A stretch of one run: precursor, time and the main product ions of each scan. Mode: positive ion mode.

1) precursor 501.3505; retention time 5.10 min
M/Z: 84.0166, 86.0693, 93.0433, 97.0733, 102.0291, 103.0315, 120.0586, 121.0778, 123.0924, 129.0821, 130.0260, 132.0786, 136.0542, 149.1120, 155.0248, 189.0694, 197.1115, 205.1787, 206.1819, 223.1884, 240.2178, 241.2221, 243.1216, 244.1227, 258.2285, 283.2497, 324.2446, 327.2789, 328.2822, 342.2552, 343.2589, 370.2512, 419.1710, 467.1848, 475.1974, 499.3003
Height: 394, 123, 36, 48, 999, 58, 28, 28, 42, 33, 85, 192, 56, 42, 31, 42, 82, 96, 35, 50, 488, 73, 93, 30, 87, 77, 97, 210, 72, 158, 44, 78, 30, 27, 29, 35

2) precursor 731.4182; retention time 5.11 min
M/Z: 70.0361, 84.0171, 86.0695, 102.0292, 115.0621, 116.0478, 116.0666, 136.0539, 137.0586, 141.0811, 169.0760, 198.1080, 226.1035, 227.1066, 231.0829, 244.1193, 247.0939, 249.1452, 254.2341, 297.1442, 302.1231, 382.2869, 383.2896, 384.2688, 389.1752, 390.1746, 407.2153, 408.2155, 412.2195, 540.7678, 541.2715, 579.2754, 620.3103, 637.3385, 644.0193, 692.3606
Height: 198, 96, 228, 434, 999, 107, 107, 882, 119, 149, 174, 289, 936, 173, 208, 110, 111, 282, 100, 132, 105, 408, 92, 205, 215, 92, 575, 199, 107, 176, 162, 101, 120, 108, 165, 113

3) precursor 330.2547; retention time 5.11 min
M/Z: 60.0159, 67.0246, 71.0572, 74.0315, 81.0424, 83.0581, 85.0741, 88.0118, 89.0158, 95.0591, 102.0294, 106.0247, 107.0268, 109.0765, 120.0413, 123.0935, 137.1104, 238.0974, 238.2414, 266.2360, 267.2399, 312.2425, 313.2287
Height: 31, 40, 41, 24, 78, 24, 30, 196, 25, 176, 53, 999, 25, 94, 97, 45, 47, 22, 27, 73, 30, 89, 21

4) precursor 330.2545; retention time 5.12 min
M/Z: 60.0147, 67.0246, 71.0555, 74.0312, 81.0418, 83.0583, 85.0745, 88.0123, 95.0595, 97.0747, 102.0303, 106.0248, 107.0282, 109.0764, 120.0418, 123.0935, 137.1096, 238.2365, 266.2346, 267.2381, 312.2433, 313.2470
Height: 74, 31, 28, 26, 116, 41, 40, 213, 184, 21, 63, 999, 42, 115, 42, 39, 43, 26, 63, 21, 70, 24

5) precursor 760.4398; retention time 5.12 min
M/Z: 70.0359, 84.0169, 86.0684, 102.0300, 115.0623, 136.0534, 169.1149, 198.1065, 226.1032, 227.1053, 231.0831, 249.1450, 264.1203, 282.2673, 330.1575, 384.3036, 389.1742, 394.2906, 407.2113, 412.2991, 413.3041, 546.2756, 554.7851, 555.2851, 595.8589, 596.3569, 607.3053, 620.3077, 637.3322, 746.4343, 746.9431, 751.4327, 751.9322, 757.4169, 757.9168, 760.4378
Height: 112, 83, 71, 289, 575, 318, 55, 214, 999, 120, 151, 86, 77, 212, 60, 198, 179, 68, 55, 343, 103, 58, 256, 226, 80, 59, 57, 110, 84, 73, 115, 102, 97, 65, 71, 248

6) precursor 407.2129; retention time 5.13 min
M/Z: 81.0413, 110.0491, 111.0509, 120.0576, 129.0798, 147.0878, 155.0591, 156.0555, 213.0714, 217.1034, 218.1060, 363.1874, 364.1879, 405.1997, 407.2126
Height: 8, 9, 8, 11, 7, 10, 9, 9, 50, 87, 15, 220, 69, 11, 999

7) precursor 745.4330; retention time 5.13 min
M/Z: 70.0357, 84.0174, 86.0695, 102.0300, 115.0623, 116.0655, 136.0536, 198.1072, 203.0854, 226.1031, 227.1060, 231.0824, 249.1472, 330.1563, 354.2912, 382.2878, 383.2917, 389.1729, 496.3721, 546.2747, 554.7849, 555.2862, 555.7849, 581.3520, 607.3090, 620.3069, 637.3340, 695.8964, 696.4028, 731.4340, 731.9357, 732.4338, 736.4265, 736.9277, 737.4214, 745.4335
Height: 115, 68, 79, 289, 561, 59, 341, 181, 63, 999, 112, 165, 104, 69, 67, 340, 108, 174, 64, 92, 321, 232, 91, 62, 57, 107, 101, 73, 56, 83, 83, 55, 73, 77, 72, 291

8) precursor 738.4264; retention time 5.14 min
M/Z: 70.0360, 84.0170, 86.0692, 102.0289, 115.0629, 116.0653, 136.0534, 198.1068, 203.0840, 226.1038, 227.1032, 231.0820, 244.1158, 247.0929, 249.1475, 263.1267, 264.1206, 268.2523, 368.2711, 370.2830, 382.2882, 389.1750, 398.2839, 407.2124, 408.2118, 541.2771, 547.7694, 548.2788, 554.7847, 555.2854, 607.3087, 620.3034, 637.3387, 644.0108, 730.4122, 738.4202
Height: 139, 102, 194, 385, 769, 76, 547, 170, 60, 999, 153, 199, 66, 81, 61, 73, 60, 115, 202, 71, 125, 128, 121, 312, 82, 60, 88, 69, 107, 112, 63, 82, 109, 191, 61, 116

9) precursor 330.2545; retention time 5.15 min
M/Z: 60.0143, 67.0254, 69.0403, 71.0561, 81.0420, 83.0576, 85.0740, 88.0125, 95.0594, 96.0625, 97.0752, 106.0248, 107.0277, 109.0765, 123.0933, 137.1096, 238.2380, 266.2355, 312.2422, 313.2291
Height: 62, 30, 26, 38, 138, 44, 65, 240, 204, 29, 29, 999, 39, 117, 45, 23, 25, 83, 67, 25

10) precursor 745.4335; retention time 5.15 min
M/Z: 70.0357, 84.0170, 86.0692, 102.0295, 115.0626, 136.0539, 169.1144, 198.1059, 203.0859, 226.1033, 227.1060, 231.0827, 247.0946, 249.1460, 330.1565, 354.2919, 382.2876, 383.2914, 389.1750, 496.3691, 546.2761, 554.7859, 555.2873, 555.7911, 580.8494, 581.3561, 620.3054, 637.3336, 696.3979, 723.4228, 731.4348, 731.9368, 732.4379, 736.9287, 737.4291, 745.4326
Height: 148, 89, 60, 327, 629, 366, 62, 195, 66, 999, 123, 231, 56, 80, 69, 70, 420, 101, 197, 67, 70, 318, 237, 80, 72, 58, 136, 89, 70, 55, 84, 101, 59, 81, 73, 226

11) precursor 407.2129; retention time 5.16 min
M/Z: 91.0270, 120.0560, 149.1115, 151.0563, 171.0979, 197.1081, 213.0725, 217.1067, 342.2221, 363.1840, 364.1850, 405.1967, 405.2516, 407.2122
Height: 17, 27, 18, 16, 18, 26, 70, 130, 21, 217, 37, 98, 53, 999

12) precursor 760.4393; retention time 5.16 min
M/Z: 70.0360, 84.0169, 86.0685, 102.0291, 115.0625, 136.0535, 198.1069, 226.1039, 227.1060, 231.0834, 249.1463, 282.2680, 283.2555, 330.1600, 384.3033, 389.1725, 412.2990, 413.3004, 526.3870, 554.7876, 555.2850, 555.7872, 557.2676, 557.7619, 566.2756, 595.8558, 620.3071, 746.9445, 748.3924, 751.4323, 751.9420, 756.9226, 757.4219, 757.9155, 758.4216, 760.4381
Height: 169, 96, 94, 395, 737, 281, 274, 999, 116, 154, 128, 225, 72, 73, 215, 306, 382, 118, 83, 199, 194, 98, 83, 88, 109, 80, 112, 98, 72, 77, 86, 200, 255, 112, 87, 262

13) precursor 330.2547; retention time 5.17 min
M/Z: 60.0152, 67.0244, 69.0409, 69.9997, 71.0559, 81.0425, 83.0577, 85.0740, 88.0121, 95.0584, 96.0607, 97.0758, 106.0246, 107.0291, 107.0596, 109.0764, 123.0930, 137.1086, 238.2393, 266.2366, 312.2432
Height: 69, 53, 31, 24, 36, 112, 21, 70, 188, 212, 38, 28, 999, 37, 21, 102, 44, 27, 26, 57, 86

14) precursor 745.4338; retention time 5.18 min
M/Z: 70.0361, 84.0174, 86.0696, 102.0294, 115.0623, 136.0537, 198.1073, 201.1061, 226.1032, 227.1059, 231.0814, 244.1149, 247.0932, 249.1451, 330.1592, 382.2882, 383.2918, 384.2697, 389.1754, 390.1770, 412.2177, 502.2597, 546.2769, 546.7818, 554.7845, 555.2863, 555.7866, 580.8454, 620.3077, 637.3343, 731.4375, 731.9377, 732.4321, 736.9263, 737.4250, 745.4340
Height: 164, 59, 115, 301, 579, 390, 220, 49, 999, 90, 177, 61, 51, 71, 77, 313, 93, 73, 160, 60, 51, 56, 88, 52, 289, 203, 64, 81, 142, 110, 70, 114, 55, 55, 70, 196

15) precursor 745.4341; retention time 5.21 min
M/Z: 70.0358, 84.0167, 86.0692, 101.0455, 102.0296, 115.0618, 120.0573, 136.0525, 169.1139, 198.1062, 226.1037, 227.1067, 231.0827, 249.1454, 254.2313, 330.1599, 361.1827, 382.2884, 383.2918, 384.2669, 389.1763, 390.1752, 496.3730, 541.2764, 545.7748, 546.2745, 554.7829, 555.2865, 555.7836, 580.8517, 620.3088, 637.3384, 696.4019, 731.9329, 743.4348, 745.4258
Height: 115, 110, 63, 116, 255, 628, 83, 348, 52, 248, 999, 105, 156, 73, 56, 51, 52, 213, 61, 109, 157, 52, 56, 52, 51, 63, 146, 121, 79, 53, 90, 66, 76, 62, 83, 96

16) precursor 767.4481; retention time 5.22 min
M/Z: 70.0351, 86.0693, 102.0296, 115.0625, 116.0640, 136.0535, 198.1078, 226.1034, 227.1081, 231.0823, 296.2841, 330.1574, 389.1762, 390.1775, 398.3194, 426.3161, 427.3266, 545.7734, 546.2781, 554.7814, 555.2859, 555.7838, 602.8706, 603.3660, 620.3051, 742.9064, 745.4254, 753.4452, 753.9492, 754.4448, 758.9366, 764.4158, 764.9169, 765.4066, 765.8958, 767.4445
Height: 95, 85, 266, 499, 63, 293, 240, 999, 117, 107, 198, 79, 186, 68, 88, 344, 64, 63, 65, 208, 201, 83, 79, 64, 89, 80, 67, 80, 69, 63, 68, 136, 156, 301, 79, 227

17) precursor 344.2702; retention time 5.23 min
M/Z: 74.0313, 75.0364, 76.9764, 79.0245, 81.0421, 84.0184, 85.0721, 88.0126, 93.0420, 95.0583, 97.0772, 102.0294, 103.0337, 106.0250, 109.0771, 115.9912, 120.0417, 121.0454, 121.0783, 123.0927, 135.0949, 137.1090, 138.1145, 211.1265, 240.1627, 280.2498, 283.2506, 326.2577, 327.2653
Height: 387, 29, 24, 28, 92, 83, 22, 26, 42, 104, 47, 754, 53, 110, 140, 36, 999, 58, 63, 68, 63, 37, 45, 22, 35, 79, 51, 138, 47

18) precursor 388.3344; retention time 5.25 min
M/Z: 74.0313, 83.0600, 84.0165, 88.0486, 102.0296, 114.0671, 120.0415, 130.0272, 132.0791, 133.0826, 135.0932, 136.0526, 150.0909, 225.0259, 283.2517, 284.2544, 285.2640, 326.1990, 344.2080, 388.3323
Height: 30, 21, 27, 28, 44, 99, 56, 29, 615, 66, 23, 35, 76, 22, 999, 175, 24, 32, 105, 108

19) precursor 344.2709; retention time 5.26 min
M/Z: 71.0567, 74.0312, 75.0343, 81.0425, 83.0575, 84.0167, 85.0747, 95.0593, 97.0743, 102.0297, 103.0317, 109.0768, 120.0419, 121.0452, 123.0935, 137.1121, 280.2520, 326.2593
Height: 40, 490, 22, 76, 39, 84, 53, 138, 25, 691, 38, 92, 999, 31, 50, 34, 60, 87

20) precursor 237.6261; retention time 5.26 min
M/Z: 81.0422, 98.9495, 100.9668, 112.9670, 113.9641, 116.9632, 130.9785, 131.9808, 134.9748, 148.9918, 149.9953, 152.9842, 167.0033, 185.0141, 206.0179, 224.0282, 225.0327, 235.2003
Height: 36, 90, 49, 78, 33, 36, 999, 55, 34, 789, 41, 41, 532, 29, 226, 608, 43, 30

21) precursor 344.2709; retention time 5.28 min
M/Z: 67.0246, 71.0572, 74.0313, 81.0416, 83.0580, 84.0168, 85.0743, 95.0593, 102.0292, 103.0318, 109.0766, 120.0417, 121.0452, 123.0936, 280.2525, 326.2603
Height: 24, 36, 541, 72, 26, 63, 38, 160, 841, 49, 80, 999, 57, 34, 65, 86

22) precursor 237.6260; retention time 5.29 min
M/Z: 95.0583, 98.9488, 112.9662, 118.9780, 122.0473, 130.9786, 131.9796, 134.9732, 136.0782, 137.0849, 148.9909, 167.0028, 168.0002, 206.0165, 224.0269, 235.2031
Height: 48, 187, 158, 48, 54, 999, 53, 66, 45, 145, 979, 456, 77, 238, 610, 148

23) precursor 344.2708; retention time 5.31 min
M/Z: 67.0253, 71.0558, 74.0313, 81.0419, 83.0582, 84.0178, 85.0738, 95.0596, 96.0624, 102.0295, 103.0323, 109.0759, 120.0416, 121.0429, 123.0917, 133.0784, 280.2533, 282.2314, 283.2542, 326.2568
Height: 32, 41, 414, 79, 25, 83, 42, 179, 25, 817, 50, 98, 999, 39, 21, 24, 51, 22, 22, 95

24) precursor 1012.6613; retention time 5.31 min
M/Z: 86.0695, 199.1634, 201.1061, 227.1605, 228.1634, 229.1043, 245.1719, 300.2054, 310.1929, 326.2344, 328.2015, 329.2056, 342.1935, 360.2044, 423.2786, 441.2878, 442.2928, 443.2953, 455.2850, 459.2766, 526.3691, 536.3635, 554.3775, 555.3802, 556.3830, 572.3632, 573.3651, 653.4487, 654.4517, 655.4537, 667.4399, 685.4504, 686.4539, 687.4568, 768.4803, 881.5625
Height: 61, 77, 38, 226, 35, 56, 66, 47, 34, 90, 600, 90, 40, 61, 50, 999, 252, 44, 29, 104, 33, 58, 722, 228, 43, 98, 33, 367, 149, 34, 47, 628, 236, 53, 34, 41

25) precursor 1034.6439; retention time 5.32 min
M/Z: 227.1618, 229.1035, 245.1723, 328.1762, 328.2028, 441.2906, 442.2926, 525.8008, 554.3741, 555.3808, 653.4517, 654.4567, 685.4478, 686.4495, 707.4324, 708.4363, 790.4594, 791.4634, 792.4653, 921.5601, 922.5668, 1032.6263, 1034.6431
Height: 5, 5, 8, 7, 10, 21, 8, 5, 16, 12, 7, 5, 24, 12, 46, 18, 38, 15, 6, 19, 10, 5, 999

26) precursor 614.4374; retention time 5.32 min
M/Z: 84.0164, 86.0692, 102.0295, 130.0281, 132.0788, 144.0462, 197.1134, 199.1628, 205.1771, 215.1229, 223.1913, 240.2172, 241.2226, 245.1717, 246.1746, 258.2301, 324.2455, 342.2542, 343.2589, 352.2379, 370.2509, 371.2552
Height: 134, 420, 489, 32, 98, 21, 27, 58, 23, 47, 55, 354, 76, 999, 127, 38, 30, 290, 62, 32, 432, 109

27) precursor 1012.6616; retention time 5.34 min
M/Z: 86.0693, 185.1471, 199.1636, 201.1062, 227.1604, 228.1633, 229.1034, 245.1717, 300.2059, 326.2332, 328.2019, 329.2054, 342.1951, 360.2046, 395.2592, 413.2728, 423.2782, 441.2879, 442.2924, 443.2966, 455.2834, 459.2767, 526.3693, 536.3634, 554.3770, 555.3817, 556.3826, 572.3630, 653.4479, 654.4520, 655.4537, 667.4403, 685.4503, 686.4539, 687.4551, 881.5652
Height: 87, 26, 81, 39, 246, 31, 60, 63, 59, 84, 640, 126, 44, 54, 32, 32, 49, 999, 219, 38, 25, 98, 40, 43, 686, 195, 35, 79, 295, 120, 28, 44, 553, 185, 47, 35

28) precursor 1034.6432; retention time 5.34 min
M/Z: 227.0874, 227.1613, 245.1734, 328.2005, 342.1946, 441.2661, 442.2909, 469.2973, 554.3739, 572.3618, 636.4185, 653.4537, 654.4572, 685.4481, 686.4557, 707.4306, 708.4441, 790.4624, 791.4581, 792.4593, 878.4895, 903.5387, 921.5561, 922.5573, 997.4944, 1014.5195, 1015.5420, 1031.5461, 1032.5464, 1032.6404, 1034.6426
Height: 5, 10, 6, 12, 6, 16, 7, 7, 13, 7, 7, 9, 5, 27, 9, 51, 17, 40, 16, 8, 9, 6, 17, 9, 8, 10, 6, 15, 7, 12, 999

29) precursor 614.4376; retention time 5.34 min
M/Z: 70.0362, 84.0163, 86.0690, 87.0734, 102.0290, 103.0329, 125.0728, 129.0802, 130.0262, 132.0777, 141.0434, 144.0441, 169.1154, 171.0552, 197.1108, 199.1646, 205.1807, 215.1234, 223.1869, 225.1459, 240.2187, 241.2214, 244.1278, 245.1720, 246.1756, 258.2297, 299.1249, 326.2317, 342.2557, 343.2604, 352.2387, 370.2515, 371.2551, 372.2588, 553.2768
Height: 21, 143, 684, 27, 597, 46, 23, 27, 46, 121, 25, 65, 42, 23, 34, 55, 28, 50, 51, 23, 430, 88, 22, 999, 132, 26, 23, 23, 306, 77, 24, 426, 90, 21, 21

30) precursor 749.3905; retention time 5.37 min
M/Z: 102.0294, 115.0625, 136.0536, 145.0793, 198.1067, 226.1038, 231.0814, 301.0418, 303.0575, 304.0628, 305.0622, 425.3093, 469.3049, 470.3051, 471.3182, 749.3893
Height: 51, 83, 48, 21, 28, 126, 21, 190, 999, 110, 23, 22, 159, 42, 48, 864

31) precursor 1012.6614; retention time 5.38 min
M/Z: 86.0687, 199.1637, 201.1058, 213.1443, 227.1609, 229.1041, 245.1723, 326.2336, 328.2022, 329.2049, 342.2143, 360.2059, 370.2531, 413.2756, 427.2468, 441.2885, 442.2849, 459.2761, 469.3033, 470.3083, 483.3343, 554.3770, 555.3801, 556.3878, 572.3642, 653.4512, 654.4521, 657.4164, 658.4278, 667.4352, 671.4345, 685.4484, 686.4578, 687.4596, 881.5601, 1010.6399
Height: 63, 99, 52, 87, 261, 116, 74, 83, 575, 101, 146, 102, 69, 54, 79, 999, 234, 135, 539, 206, 76, 841, 220, 87, 165, 347, 186, 57, 57, 67, 133, 571, 258, 65, 59, 76

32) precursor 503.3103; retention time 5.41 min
M/Z: 68.0209, 105.0457, 109.0774, 120.0574, 129.0794, 136.0554, 158.0761, 165.0331, 183.1302, 185.1149, 187.1041, 209.1153, 215.1000, 233.1173, 243.1013, 261.1102, 309.2667, 361.2455, 389.2382, 390.2417, 391.2426, 424.3280, 441.3074, 442.3064, 459.3199, 460.3185, 461.3365, 462.3354, 485.2971, 486.3027, 501.3145, 503.3098
Height: 11, 16, 10, 36, 15, 11, 8, 9, 12, 9, 12, 10, 25, 11, 12, 17, 12, 8, 130, 35, 16, 11, 58, 16, 70, 22, 10, 8, 57, 26, 14, 999

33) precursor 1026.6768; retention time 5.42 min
M/Z: 86.0693, 199.1636, 201.1067, 227.1605, 228.1640, 229.1034, 245.1723, 314.2236, 326.2342, 328.1776, 342.2187, 343.2217, 360.2056, 437.2957, 441.2660, 442.2690, 455.3069, 456.3102, 457.3138, 459.2766, 526.3582, 550.3824, 554.3555, 568.3940, 569.3970, 570.4003, 572.3640, 573.3669, 667.4636, 668.4665, 669.4709, 685.4507, 686.4536, 687.4558, 782.4921, 895.5805
Height: 70, 78, 46, 249, 32, 59, 73, 47, 101, 141, 621, 116, 67, 58, 472, 106, 999, 239, 40, 113, 34, 50, 98, 727, 222, 47, 112, 33, 421, 169, 38, 692, 256, 60, 32, 56

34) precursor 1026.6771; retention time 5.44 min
M/Z: 86.0692, 199.1636, 201.1066, 227.1607, 229.1033, 245.1722, 314.2224, 326.2343, 328.1777, 342.2187, 343.2218, 360.2057, 437.2959, 441.2659, 442.2686, 455.3070, 456.3104, 457.3141, 459.2769, 526.3580, 550.3820, 554.3539, 568.3942, 569.3978, 570.4010, 572.3643, 573.3680, 649.4524, 667.4634, 668.4671, 669.4696, 685.4506, 686.4542, 687.4556, 782.4938, 895.5789
Height: 72, 80, 46, 239, 63, 70, 50, 87, 143, 667, 129, 60, 56, 463, 106, 999, 242, 44, 110, 34, 51, 92, 716, 226, 45, 109, 31, 31, 397, 155, 36, 666, 259, 61, 31, 48

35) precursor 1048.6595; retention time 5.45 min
M/Z: 342.2186, 441.2667, 455.3092, 456.3070, 568.3944, 569.3981, 667.4625, 668.4651, 685.4514, 686.4535, 707.4329, 708.4359, 804.4769, 805.4784, 935.5784, 936.5799, 1046.6444, 1048.6592
Height: 11, 11, 18, 8, 16, 9, 9, 7, 17, 11, 45, 16, 35, 14, 15, 8, 12, 999

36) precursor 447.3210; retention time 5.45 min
M/Z: 93.0432, 95.0594, 105.0450, 107.0611, 119.0613, 121.0772, 131.0629, 133.0788, 135.0949, 143.0637, 145.0793, 146.0848, 147.0950, 157.0812, 159.0959, 161.1124, 169.0817, 171.0971, 173.1136, 181.0816, 183.0969, 185.1147, 187.1302, 195.0981, 197.1150, 199.1330, 201.1459, 209.1158, 211.1326, 223.1319, 225.1487, 239.1640, 251.1661, 253.1819, 279.1995, 447.3199
Height: 296, 383, 459, 476, 421, 288, 441, 527, 290, 406, 999, 189, 488, 276, 484, 292, 243, 422, 406, 177, 453, 392, 290, 256, 526, 258, 211, 211, 292, 249, 219, 239, 188, 193, 193, 693

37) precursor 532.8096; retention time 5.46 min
M/Z: 86.0695, 102.0290, 132.0803, 150.0377, 227.1607, 263.1250, 269.1181, 348.2111, 352.7091, 361.7155, 362.1933, 362.6984, 365.7171, 366.2165, 370.2495, 374.7230, 375.2248, 375.7258, 391.1787, 391.6813, 401.7127, 410.7154, 411.2175, 411.7216, 419.7224, 420.2207, 425.2308, 441.2588, 453.2612, 467.2585, 467.7661, 476.2672, 476.7672, 477.2676, 523.8078, 532.8079
Height: 273, 84, 51, 83, 54, 73, 50, 73, 61, 94, 468, 187, 206, 102, 135, 747, 361, 130, 111, 50, 114, 521, 287, 76, 223, 162, 51, 56, 50, 271, 144, 999, 636, 198, 73, 963

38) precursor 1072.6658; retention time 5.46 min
M/Z: 86.0692, 199.1641, 201.1060, 227.1602, 228.1636, 229.1026, 263.1305, 326.2357, 328.1770, 370.2517, 371.2549, 378.1631, 413.2691, 441.2661, 442.2684, 455.2845, 465.3270, 477.2339, 483.3396, 484.3428, 485.3436, 526.3582, 554.3535, 578.4133, 590.3218, 596.4267, 597.4293, 598.4314, 685.3980, 695.4974, 696.4996, 703.4084, 704.4109, 705.4096, 923.6100, 1070.6420
Height: 97, 89, 46, 274, 41, 57, 55, 101, 206, 668, 148, 61, 44, 625, 145, 40, 54, 80, 999, 254, 48, 42, 123, 52, 85, 687, 231, 61, 46, 370, 148, 897, 332, 121, 63, 91

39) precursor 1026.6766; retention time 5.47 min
M/Z: 86.0691, 199.1634, 201.1069, 213.1436, 227.1602, 229.1031, 245.1721, 314.2219, 324.2067, 326.2339, 328.1770, 342.2189, 343.2217, 360.2044, 437.2946, 441.2659, 442.2697, 455.3069, 456.3102, 457.3141, 459.2760, 526.3569, 550.3824, 554.3531, 568.3943, 569.3973, 570.3994, 572.3638, 649.4572, 667.4643, 668.4670, 669.4702, 685.4510, 686.4543, 687.4556, 895.5795
Height: 86, 93, 54, 33, 261, 70, 74, 55, 38, 99, 182, 742, 156, 67, 50, 480, 113, 999, 256, 44, 113, 37, 54, 93, 712, 223, 45, 102, 33, 389, 145, 33, 645, 242, 54, 45

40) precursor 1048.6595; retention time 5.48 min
M/Z: 227.1600, 342.2161, 441.2628, 455.3064, 456.3127, 568.3937, 569.3962, 667.4615, 668.4691, 685.4487, 686.4490, 707.4361, 708.4389, 804.4773, 805.4752, 806.4820, 935.5726, 936.5861, 1028.5435, 1045.5729, 1046.6364, 1048.6581
Height: 6, 7, 11, 11, 6, 13, 8, 8, 5, 16, 8, 42, 13, 38, 11, 7, 16, 7, 6, 6, 20, 999

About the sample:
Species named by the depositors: Skin microbe isolates
Instrument: impact HD
Material: culture extract of skin isolate
Setting: human skin isolate
Medium: TSB
Extract: SPE HLB, 100% MeOH elution
Data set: Human Skin Microbiome Isolates
MassIVE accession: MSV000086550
